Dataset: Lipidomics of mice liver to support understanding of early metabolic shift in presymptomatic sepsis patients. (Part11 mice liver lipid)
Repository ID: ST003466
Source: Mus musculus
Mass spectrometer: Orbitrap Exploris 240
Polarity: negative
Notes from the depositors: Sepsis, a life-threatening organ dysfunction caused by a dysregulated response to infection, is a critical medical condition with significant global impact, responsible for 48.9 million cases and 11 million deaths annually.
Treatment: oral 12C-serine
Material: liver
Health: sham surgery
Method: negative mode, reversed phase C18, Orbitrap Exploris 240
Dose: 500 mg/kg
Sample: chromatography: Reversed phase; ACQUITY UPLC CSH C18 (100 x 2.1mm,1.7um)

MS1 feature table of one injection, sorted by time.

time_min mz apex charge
5.32 896.468 8.4e4 1
5.33 916.531 4.1e5 1
5.33 978.502 2.4e5 1
5.33 966.547 2.2e5 1
5.33 828.479 1.8e5 1
5.33 1046.490 1.5e5 1
5.33 984.518 1.4e5 1
5.33 838.515 1.3e5 -
5.33 839.514 1.2e5 1
5.33 834.508 1.1e5 1
5.33 900.506 1.0e5 -
5.33 958.437 6.9e4 1
5.34 1028.516 1.2e5 1
5.34 890.450 1.1e5 1
5.34 1114.479 7.3e4 1
5.35 215.868 2.6e5 -
5.35 239.949 1.7e5 -
5.35 888.531 7.3e4 1
5.35 313.968 6.8e4 -
5.37 217.865 1.7e5 -
5.37 225.897 1.2e5 -
5.37 231.917 9.4e4 -
5.37 263.889 8.8e4 -
5.39 957.152 9.6e4 1
5.39 803.105 8.6e4 -
5.39 748.513 7.0e4 -
5.39 810.507 6.8e4 1
5.40 893.155 2.9e5 1
5.40 1007.147 1.4e5 1
5.40 785.179 1.2e5 1
5.40 930.132 9.0e4 1
5.40 863.157 8.6e4 1
5.40 814.041 7.5e4 1
5.41 822.070 2.7e5 1
5.41 832.099 1.8e5 1
5.41 929.132 8.5e4 -
5.41 956.151 7.7e4 -
5.43 235.926 3.2e5 -
5.43 249.978 3.1e5 -
5.43 200.859 2.0e5 -
5.43 352.854 8.9e4 -
5.45 832.513 1.5e5 1
5.51 993.492 1.9e5 1
5.51 734.476 1.2e5 1
5.51 1123.449 9.4e4 1
5.52 987.476 3.2e5 1
5.52 1055.462 1.9e5 1
5.52 257.819 1.5e5 -
5.52 915.476 1.1e5 -
5.52 888.061 1.1e5 1
5.52 955.485 8.6e4 1
5.53 857.132 3.9e5 1
5.53 779.115 2.4e5 1
5.53 878.032 2.4e5 1
5.53 806.135 2.1e5 1
5.53 973.487 1.1e5 1
5.53 870.001 9.1e4 1
5.53 868.003 8.0e4 -
5.53 789.144 7.2e4 1
5.57 790.502 7.6e4 1
5.62 959.529 7.2e4 -
5.63 1010.534 2.3e5 -
5.63 1140.493 1.1e5 1
5.63 956.151 1.1e5 1
5.63 988.540 7.8e4 -
5.64 1010.127 1.3e5 1
5.64 932.518 1.2e5 1
5.64 891.549 9.9e4 -
5.64 1134.474 9.1e4 1
5.65 864.530 3.0e5 1
5.65 1072.505 2.6e5 1
5.65 1007.148 1.7e5 1
5.65 203.082 9.3e4 -
5.65 931.131 9.2e4 1
5.65 1149.460 8.0e4 -
5.65 929.132 7.4e4 -
5.65 806.102 6.7e4 -
5.65 1088.486 6.7e4 1
5.66 254.957 1.9e5 -
5.66 803.105 1.8e5 -
5.66 1011.538 1.4e5 -
5.66 491.359 1.3e5 -
5.66 1081.478 1.3e5 -
5.66 1019.506 1.2e5 1
5.66 958.521 1.0e5 -
5.66 958.151 1.0e5 1
5.66 494.106 9.8e4 -
5.66 941.492 8.2e4 -
5.66 203.074 8.2e4 -
5.66 1084.465 7.2e4 -
5.67 271.007 1.9e5 -
5.67 804.479 1.1e5 1
5.67 512.166 9.4e4 -
5.67 543.224 8.5e4 -
5.67 1202.462 7.7e4 1
5.67 362.874 7.5e4 -
5.67 981.502 7.4e4 -
5.68 951.521 3.6e5 1
5.68 1013.493 2.5e5 1
5.68 502.138 1.7e5 -
5.68 239.949 1.3e5 -
5.68 492.109 1.1e5 -
5.68 891.452 1.0e5 -
5.68 963.474 8.8e4 -
5.68 902.510 6.8e4 -
5.70 896.466 1.5e5 1
5.70 1023.492 1.0e5 1
5.70 1082.480 8.3e4 -
5.70 239.903 8.3e4 -
5.70 1090.478 8.2e4 -
5.70 1016.489 7.9e4 -
5.70 324.942 7.3e4 -
5.70 366.911 6.7e4 -
5.71 810.507 4.2e5 1
5.71 828.479 4.2e5 1
5.71 203.087 1.9e5 -
5.71 958.436 1.6e5 1
5.71 789.144 1.3e5 -
5.71 1000.506 1.1e5 -
5.71 818.450 1.0e5 1
5.71 465.247 1.0e5 -
5.71 874.473 1.0e5 -
5.71 999.503 9.6e4 -
5.71 1026.425 8.6e4 1
5.71 258.952 8.1e4 -
5.71 969.493 7.8e4 -
5.71 348.984 7.4e4 -
5.72 890.449 2.9e5 -
5.72 954.501 2.4e5 1
5.72 814.516 1.5e5 1
5.72 960.519 1.3e5 1
5.72 790.145 1.1e5 -
5.72 608.330 1.0e5 -
5.72 866.450 9.4e4 -
5.72 201.071 9.2e4 -
5.72 882.503 8.5e4 -
5.72 964.456 7.2e4 -
5.72 821.534 7.0e4 -
5.73 829.115 2.3e5 1
5.73 1022.489 1.5e5 -
5.73 901.506 1.4e5 -
5.73 876.509 1.1e5 1
5.73 857.131 1.0e5 1
5.73 817.158 8.8e4 -
5.73 211.949 8.0e4 -
5.73 225.002 7.5e4 -
5.73 904.487 7.3e4 1
5.73 858.459 7.2e4 -
5.74 863.162 1.5e5 1
5.75 842.515 1.5e5 1
5.77 219.845 4.4e5 -
5.77 221.842 3.1e5 -
5.77 209.834 7.9e4 -
5.77 916.531 7.4e4 1
5.79 933.128 7.4e4 1
5.81 895.154 3.4e5 1
5.81 1007.148 1.8e5 1
5.81 804.106 1.5e5 1
5.81 956.150 1.0e5 1
5.81 1028.050 7.8e4 1
5.82 1009.126 3.0e5 1
5.82 733.549 1.1e5 1
5.82 929.132 1.0e5 1
5.82 1030.048 1.0e5 1
5.84 808.513 2.2e5 1
5.85 769.148 3.0e5 1
5.86 780.042 6.7e4 1
5.88 927.522 1.5e5 1
5.88 989.491 8.9e4 1
5.90 261.892 1.3e5 -
5.90 904.532 7.0e4 -
5.93 1004.508 1.5e5 1
5.93 939.161 8.7e4 1
5.93 936.459 8.4e4 1
5.93 953.499 7.9e4 -
5.93 260.932 7.4e4 -
5.94 878.033 3.4e5 1
5.94 858.502 1.9e5 -
5.94 888.061 1.8e5 1
5.94 870.002 1.6e5 1
5.94 869.005 1.2e5 -
5.94 868.003 1.2e5 -
5.94 504.135 1.1e5 -
5.94 1134.466 1.0e5 1
5.94 885.515 9.9e4 1
5.94 991.468 9.7e4 -
5.94 257.955 9.5e4 -
5.94 274.960 8.6e4 -
5.94 769.502 8.1e4 1
5.94 1014.463 7.6e4 1
5.95 806.135 3.4e5 1
5.95 852.506 2.7e5 1
5.95 1060.460 1.3e5 1
5.95 914.524 1.2e5 1
5.95 926.491 9.4e4 -
5.95 831.112 8.8e4 1
5.95 1004.445 6.9e4 1
5.96 790.515 4.2e5 1
5.96 998.489 4.0e5 1
5.96 607.328 2.3e5 -
5.96 1066.477 2.1e5 1
5.96 920.479 1.5e5 1
5.96 306.937 1.5e5 -
5.96 1128.448 1.2e5 1
5.96 884.500 1.2e5 -
5.96 988.464 1.1e5 -
5.96 952.491 9.2e4 -
5.96 793.516 9.1e4 -
5.96 1056.452 7.2e4 1
5.96 816.140 7.0e4 -
5.96 212.947 6.8e4 -
5.96 1059.457 6.8e4 -
5.96 802.122 6.7e4 -
5.97 252.997 2.5e5 -
5.97 817.534 1.6e5 1
5.97 565.281 1.3e5 -
5.97 203.978 7.5e4 -
5.97 300.013 6.9e4 -
5.98 313.054 1.1e5 -
5.98 222.028 8.2e4 -
5.98 295.043 6.7e4 -
6.00 686.476 7.4e4 -
6.01 543.224 9.1e4 -
6.01 318.023 7.0e4 -
6.02 854.494 3.2e5 -
6.02 512.166 1.0e5 -
6.02 953.122 8.7e4 1
6.02 1052.440 8.3e4 -
6.03 204.974 2.5e5 -
6.03 900.575 2.4e5 1
6.03 491.359 1.6e5 1
6.03 789.516 1.1e5 -
6.03 762.506 1.0e5 -
6.03 843.533 1.0e5 -
6.03 924.492 7.4e4 -
6.03 987.478 7.3e4 -
6.03 467.189 7.1e4 -
6.03 222.985 6.7e4 -
6.05 916.465 2.2e5 1
6.05 908.517 2.0e5 -
6.05 970.492 1.6e5 1
6.05 602.482 1.4e5 1
6.05 1110.475 1.2e5 -
6.05 308.907 9.4e4 -
6.05 465.246 9.1e4 -
6.05 1012.534 8.5e4 -
6.05 348.984 7.6e4 -
6.05 362.934 7.5e4 -
6.06 840.531 4.2e5 1
6.06 892.532 3.9e5 1
6.06 986.534 3.6e5 1
6.06 1048.505 3.5e5 1
6.06 902.522 2.2e5 1
6.06 954.503 2.1e5 -
6.06 855.498 1.8e5 1
6.06 1116.491 1.8e5 -
6.06 867.549 1.7e5 -
6.06 934.521 1.6e5 1
6.06 594.123 1.6e5 -
6.06 814.516 1.4e5 -
6.06 964.539 1.3e5 1
6.06 984.453 1.2e5 -
6.06 1054.521 1.1e5 1
6.06 864.070 9.6e4 2
6.06 1178.461 9.4e4 -
6.06 231.871 8.7e4 -
6.06 1064.479 8.6e4 -
6.06 417.207 7.9e4 -
6.06 1106.463 7.8e4 -
6.06 1184.482 7.3e4 -
6.06 938.525 7.3e4 -
6.07 845.147 3.7e5 1
6.07 746.169 2.4e5 1
6.07 922.482 1.4e5 -
6.07 828.562 1.4e5 1
6.07 225.897 1.3e5 -
6.07 1022.489 1.2e5 1
6.07 960.519 1.1e5 -
6.07 1002.506 1.1e5 1
6.07 1038.476 1.0e5 1
6.07 910.518 1.0e5 -
6.07 984.535 9.3e4 -
6.07 876.506 7.7e4 -
6.07 817.151 7.6e4 -
6.08 593.122 2.4e5 -
6.08 719.149 2.1e5 1
6.08 595.121 1.1e5 -
6.08 976.505 1.1e5 -
6.08 749.167 9.2e4 -
6.08 1032.527 7.7e4 -
6.08 204.957 7.0e4 -
6.09 862.559 3.2e5 1
6.09 955.506 1.4e5 -
6.09 786.462 9.8e4 -
6.09 985.455 8.5e4 -
6.10 1005.094 1.7e5 -
6.10 867.453 1.4e5 -
6.11 297.047 3.5e5 -
6.11 1016.087 3.2e5 1
6.11 1027.116 2.0e5 1
6.11 203.074 1.9e5 -
6.11 1026.114 1.7e5 -
6.11 1103.140 1.4e5 -
6.11 1007.095 1.3e5 1
6.11 964.109 1.2e5 1
6.11 991.106 1.0e5 -
6.11 1002.157 1.0e5 -
6.11 874.182 1.0e5 -
6.11 227.493 9.9e4 -
6.11 931.133 9.5e4 -
6.11 975.096 8.8e4 -
6.11 884.210 8.5e4 -
6.12 225.025 3.2e5 -
6.12 872.467 2.1e5 1
6.12 981.077 1.9e5 1
6.12 1104.142 1.7e5 1
6.12 912.193 1.1e5 -
6.12 989.107 9.6e4 -
6.12 921.107 9.4e4 1
6.12 954.078 8.5e4 -
6.12 1002.427 7.6e4 -
6.12 870.470 7.2e4 -
6.13 866.450 4.0e5 -
6.13 919.182 3.3e5 -
6.13 991.191 3.2e5 1
6.13 876.575 3.1e5 1
6.13 990.206 2.4e5 -
6.13 934.436 2.4e5 -
6.13 963.191 1.8e5 -
6.13 1017.163 1.7e5 1
6.13 1002.091 1.7e5 1
6.13 902.215 1.2e5 -
6.13 923.105 1.1e5 -
6.13 834.458 1.0e5 -
6.13 227.496 8.8e4 -
6.13 939.155 8.6e4 -
6.13 914.190 7.8e4 -
6.13 962.234 7.1e4 -
6.14 387.097 3.4e5 1
6.14 989.209 2.3e5 -
6.14 964.191 1.8e5 1
6.14 894.155 1.7e5 -
6.14 1039.207 1.3e5 1
6.14 1001.093 1.1e5 -
6.14 794.450 9.6e4 -
6.14 850.613 8.9e4 -
6.14 226.966 8.7e4 -
6.15 1000.159 2.8e5 1
6.15 201.071 1.9e5 -
6.15 911.193 1.2e5 -
6.15 1006.094 1.1e5 -
6.15 828.480 1.1e5 -
6.15 924.178 1.0e5 -
6.15 424.911 8.5e4 -
6.15 446.845 7.4e4 -
6.15 554.868 6.7e4 -
6.17 953.174 4.3e5 1
6.17 921.180 3.8e5 1
6.17 1015.165 2.3e5 1
6.17 920.184 2.1e5 -
6.17 993.185 1.7e5 1
6.17 960.145 1.5e5 1
6.17 446.905 1.1e5 -
6.17 890.451 7.3e4 -
6.18 994.047 2.1e5 1
6.18 992.048 1.3e5 1
6.18 990.107 8.5e4 -
6.18 961.231 7.5e4 -
6.19 980.079 1.3e5 -
6.19 979.077 1.2e5 -
6.19 983.079 6.8e4 -
6.20 356.923 6.8e4 -
6.21 300.902 8.6e4 -
6.22 762.500 1.5e5 -
6.22 232.915 7.5e4 -
6.23 316.887 8.4e4 -
6.24 769.148 1.3e5 1
6.25 808.036 2.9e5 1
6.25 812.034 1.4e5 1
6.25 813.193 8.6e4 -
6.25 342.051 7.2e4 -
6.25 211.949 7.2e4 -
6.26 771.146 1.9e5 1
6.26 808.512 1.7e5 1
6.26 313.054 9.9e4 -
6.26 775.067 7.9e4 -
6.26 753.542 7.2e4 -
6.28 742.155 1.5e5 1
6.28 768.188 1.5e5 1
6.28 1160.481 1.5e5 -
6.28 849.122 1.2e5 1
6.28 962.474 1.0e5 -
6.28 639.127 9.8e4 -
6.28 225.002 9.1e4 -
6.28 773.069 8.8e4 -
6.28 976.491 8.3e4 -
6.29 611.132 4.1e5 1
6.29 755.174 2.4e5 1
6.29 271.007 2.0e5 -
6.29 1046.495 7.6e4 -
